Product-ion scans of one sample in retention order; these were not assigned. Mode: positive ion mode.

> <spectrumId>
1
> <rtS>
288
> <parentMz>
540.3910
523.395, 1.000
410.302, 0.804
114.093, 0.484
340.257, 0.467
341.243, 0.442
523.372, 0.295
392.284, 0.254
266.210, 0.246
323.234, 0.224
396.323, 0.219
241.159, 0.213
524.387, 0.207
300.260, 0.193
522.406, 0.193
341.266, 0.182
505.371, 0.152
357.292, 0.148
413.350, 0.138
114.085, 0.134
300.273, 0.131
339.281, 0.131
283.223, 0.129
210.157, 0.129
210.148, 0.126
206.124, 0.124
411.311, 0.124
265.227, 0.122
322.250, 0.122

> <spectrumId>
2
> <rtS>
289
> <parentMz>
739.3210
269.092, 1.000
515.232, 0.373
431.144, 0.217
516.233, 0.159
560.251, 0.112
251.083, 0.107
270.096, 0.084
398.147, 0.083
416.161, 0.049
722.300, 0.049
476.187, 0.031

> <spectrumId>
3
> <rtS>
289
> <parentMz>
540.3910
410.304, 1.000
114.091, 0.923
241.158, 0.876
523.380, 0.872
340.260, 0.789
413.352, 0.656
210.148, 0.592
392.287, 0.588
283.241, 0.517
523.404, 0.505
397.339, 0.493
341.239, 0.467
396.324, 0.439
522.401, 0.430
265.228, 0.408
524.396, 0.372
196.174, 0.328
323.234, 0.328
300.267, 0.327
357.283, 0.288
357.295, 0.270
228.161, 0.266
455.141, 0.247
509.248, 0.230
410.139, 0.214
100.117, 0.201
300.249, 0.192
284.250, 0.189

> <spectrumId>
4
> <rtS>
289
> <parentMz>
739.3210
269.094, 1.000
515.233, 0.283
431.142, 0.138
270.095, 0.118
251.085, 0.101
516.231, 0.091
416.166, 0.072
560.259, 0.066
722.306, 0.064
398.157, 0.057
677.289, 0.049
398.140, 0.030

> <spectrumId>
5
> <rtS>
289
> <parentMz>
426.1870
305.106, 1.000
351.217, 0.975
114.093, 0.934
233.030, 0.873
184.080, 0.760
268.219, 0.760
323.125, 0.747
224.170, 0.658
275.163, 0.608
114.086, 0.560
200.007, 0.544
409.194, 0.544
365.234, 0.531
326.271, 0.494
363.197, 0.494
307.204, 0.486
243.097, 0.481
332.212, 0.468
369.220, 0.464
284.072, 0.456
370.169, 0.456
325.233, 0.443
104.110, 0.418
139.034, 0.418
217.112, 0.418
394.169, 0.405
157.066, 0.392
209.172, 0.392

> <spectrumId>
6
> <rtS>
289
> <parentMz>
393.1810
149.025, 1.000
276.065, 0.572
219.153, 0.447
212.158, 0.404
347.162, 0.404
391.199, 0.373
294.092, 0.357
84.084, 0.348
375.178, 0.348
326.149, 0.342
266.099, 0.292
277.071, 0.273
280.024, 0.273
149.081, 0.261
207.009, 0.242
210.157, 0.242
279.130, 0.230
182.113, 0.224
308.224, 0.224
331.174, 0.217
217.139, 0.211
147.066, 0.205
194.007, 0.205
207.071, 0.205
232.074, 0.205
216.181, 0.199
173.092, 0.193
202.162, 0.193

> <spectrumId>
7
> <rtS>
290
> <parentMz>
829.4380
829.442, 1.000
424.964, 0.061
731.062, 0.034
783.170, 0.021
260.169, 0.020
787.733, 0.020
441.249, 0.018
643.261, 0.018
722.558, 0.017
806.063, 0.017
290.232, 0.016
605.958, 0.016
521.132, 0.014
616.713, 0.013
697.127, 0.013
811.325, 0.012
802.382, 0.012
542.251, 0.011
581.805, 0.011
644.273, 0.011
729.224, 0.011
812.248, 0.011
175.037, 0.010
713.024, 0.010
794.339, 0.010
810.240, 0.010
247.146, 0.010
677.176, 0.010

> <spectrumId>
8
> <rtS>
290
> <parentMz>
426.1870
409.258, 1.000
119.095, 0.477
409.101, 0.417
227.193, 0.402
331.210, 0.382
210.144, 0.364
391.269, 0.309
391.257, 0.294
151.033, 0.291
167.082, 0.281
333.207, 0.266
89.061, 0.256
151.042, 0.228
252.143, 0.201
259.104, 0.176
338.748, 0.171
373.674, 0.166
408.232, 0.166
218.161, 0.156
295.118, 0.156
155.129, 0.151
246.102, 0.151
272.103, 0.151
187.075, 0.146
380.123, 0.146
401.196, 0.146
196.140, 0.141
324.755, 0.141

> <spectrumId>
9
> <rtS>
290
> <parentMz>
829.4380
829.441, 1.000
424.946, 0.081
424.963, 0.077
525.009, 0.055
731.046, 0.051
812.298, 0.044
330.099, 0.034
781.087, 0.034
422.187, 0.028
272.147, 0.027
494.251, 0.027
572.224, 0.024
792.552, 0.024
433.184, 0.023
808.690, 0.022
759.239, 0.022
543.078, 0.021
588.233, 0.019
783.648, 0.019
536.640, 0.018
556.947, 0.017
768.748, 0.017
365.196, 0.016
428.250, 0.016
473.371, 0.016
603.178, 0.016
401.042, 0.016
511.604, 0.016

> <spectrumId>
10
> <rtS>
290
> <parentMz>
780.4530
763.425, 1.000
764.445, 0.797
763.449, 0.669
780.451, 0.649
133.088, 0.580
177.113, 0.358
764.415, 0.237
199.098, 0.189
131.067, 0.186
287.143, 0.177
99.047, 0.160
393.217, 0.138
287.154, 0.134
763.380, 0.132
676.414, 0.124
89.065, 0.120
376.202, 0.119
87.046, 0.117
536.161, 0.110
265.167, 0.108
111.048, 0.107
569.317, 0.103
413.130, 0.100
439.219, 0.100
506.266, 0.093
328.203, 0.086
283.176, 0.085
305.163, 0.084

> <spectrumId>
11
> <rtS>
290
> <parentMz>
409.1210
296.152, 1.000
369.225, 0.872
323.120, 0.794
365.213, 0.779
391.189, 0.640
119.095, 0.593
210.153, 0.553
185.073, 0.535
177.096, 0.527
294.186, 0.523
328.114, 0.523
333.149, 0.488
215.096, 0.465
399.386, 0.454
323.111, 0.412
275.303, 0.384
320.125, 0.361
91.055, 0.349
377.305, 0.349
271.131, 0.326
362.165, 0.326
144.086, 0.314
264.168, 0.314
177.124, 0.302
310.029, 0.302
322.059, 0.302
142.088, 0.291
194.035, 0.291

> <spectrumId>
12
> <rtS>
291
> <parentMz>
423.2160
405.225, 1.000
365.200, 0.450
114.096, 0.422
295.035, 0.339
383.252, 0.339
325.693, 0.309
388.226, 0.309
328.262, 0.292
365.187, 0.284
100.111, 0.268
121.043, 0.262
114.089, 0.258
128.075, 0.238
272.200, 0.232
329.188, 0.232
329.654, 0.226
211.155, 0.220
307.198, 0.220
196.181, 0.214
279.118, 0.214
257.100, 0.208
351.742, 0.208
345.205, 0.202
326.070, 0.196
244.069, 0.190
117.072, 0.184
259.210, 0.184
408.148, 0.179

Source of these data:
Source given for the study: cover crops
Preparation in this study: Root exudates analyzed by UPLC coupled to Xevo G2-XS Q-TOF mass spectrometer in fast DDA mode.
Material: root exudate
Data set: CoverCrop RootExudates LCMS/MS DDA
Keywords: cover crops
